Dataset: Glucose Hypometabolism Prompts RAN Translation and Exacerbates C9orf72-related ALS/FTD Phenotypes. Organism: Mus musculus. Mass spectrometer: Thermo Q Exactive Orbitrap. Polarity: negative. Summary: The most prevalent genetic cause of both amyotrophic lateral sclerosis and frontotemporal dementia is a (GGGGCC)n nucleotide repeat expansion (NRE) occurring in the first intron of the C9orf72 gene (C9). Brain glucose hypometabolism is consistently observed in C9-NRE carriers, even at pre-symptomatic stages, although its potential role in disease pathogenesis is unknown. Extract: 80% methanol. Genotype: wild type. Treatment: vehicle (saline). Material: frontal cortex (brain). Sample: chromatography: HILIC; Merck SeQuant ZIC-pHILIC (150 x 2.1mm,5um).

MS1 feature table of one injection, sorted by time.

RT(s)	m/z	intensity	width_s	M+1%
744	140.976	1.1e5	16	-
744	113.024	1.1e5	329	-
744	308.057	5.9e4	23	-
744	232.902	4.5e4	20	-
744	115.015	4.0e4	37	-
744	226.012	3.5e4	13	-
744	199.170	3.3e4	32	-
744	202.072	3.2e4	14	-
744	192.066	3.1e4	49	-
744	80.963	3.1e4	11	-
744	139.980	3.0e4	13	-
744	485.101	3.0e4	9	-
744	133.052	2.9e4	10	-
744	732.721	2.9e4	6	-
744	73.233	2.7e4	11	-
744	195.321	2.4e4	6	-
745	398.886	1.1e5	14	-
745	322.000	9.8e4	11	-
745	684.830	5.9e4	10	-
745	522.942	5.3e4	10	-
745	546.887	5.3e4	10	-
745	392.904	4.4e4	10	-
745	147.023	4.3e4	13	-
745	706.812	3.7e4	19	-
745	117.075	2.9e4	54	-
745	194.574	2.5e4	6	-
747	586.853	1.7e5	11	-
747	420.021	1.7e5	11	6
747	173.009	1.5e5	15	-
747	198.917	1.2e5	18	-
747	176.944	1.1e5	11	-
747	404.052	9.5e4	39	-
747	95.025	4.6e4	314	-
747	117.026	3.2e4	10	-
747	428.856	2.9e4	28	-
747	544.924	2.8e4	13	-
747	129.031	2.5e4	54	-
748	214.996	2.0e5	11	-
748	117.014	1.3e5	6	-
748	510.858	1.2e5	24	-
748	117.052	1.1e5	9	-
748	496.863	8.3e4	14	-
748	96.976	5.8e4	15	-
748	175.946	5.1e4	23	-
748	254.958	4.7e4	14	-
748	432.951	3.9e4	11	-
748	250.145	3.4e4	39	-
748	146.981	3.4e4	6	-
748	538.818	3.0e4	20	-
748	166.014	2.8e4	14	-
749	252.018	1.4e5	14	-
749	256.981	3.9e4	14	-
749	270.986	3.7e4	35	-
749	782.807	3.3e4	9	-
749	180.030	3.1e4	14	-
749	179.976	2.2e4	13	-
750	302.056	1.1e5	8	-
750	608.836	6.9e4	22	-
750	141.019	5.6e4	20	-
750	139.015	5.1e4	142	-
750	187.001	5.0e4	14	-
750	100.040	4.2e4	19	-
750	342.983	4.2e4	11	-
750	240.970	3.6e4	8	-
750	804.788	3.3e4	10	-
750	161.035	2.8e4	152	-
750	152.996	2.4e4	37	-
750	365.053	2.4e4	8	-
752	103.040	1.5e5	23	-
752	189.051	6.9e4	11	-
752	151.051	6.3e4	326	-
752	289.115	6.1e4	10	-
752	159.004	5.4e4	16	-
752	125.900	5.2e4	9	-
752	454.976	3.4e4	13	-
752	169.062	3.2e4	49	-
752	261.038	3.2e4	9	-
752	385.034	3.1e4	9	-
752	182.046	2.8e4	31	-
752	155.071	2.7e4	42	-
752	119.031	2.6e4	8	-
752	159.965	2.4e4	15	-
752	121.041	2.2e4	9	-
753	356.999	2.4e5	15	-
753	252.992	1.7e5	10	-
753	363.037	7.9e4	10	-
753	147.034	7.7e4	14	-
753	304.991	7.2e4	31	-
753	117.056	5.4e4	304	-
753	632.780	5.4e4	19	-
753	251.996	4.4e4	9	-
753	312.977	4.1e4	12	-
753	190.018	3.9e4	20	-
753	194.900	3.0e4	15	-
753	730.757	2.8e4	8	-
753	119.000	2.3e4	37	-
753	612.801	1.9e4	13	-
754	135.945	1.1e5	36	-
754	458.853	4.7e4	22	-
754	198.959	4.4e4	27	-
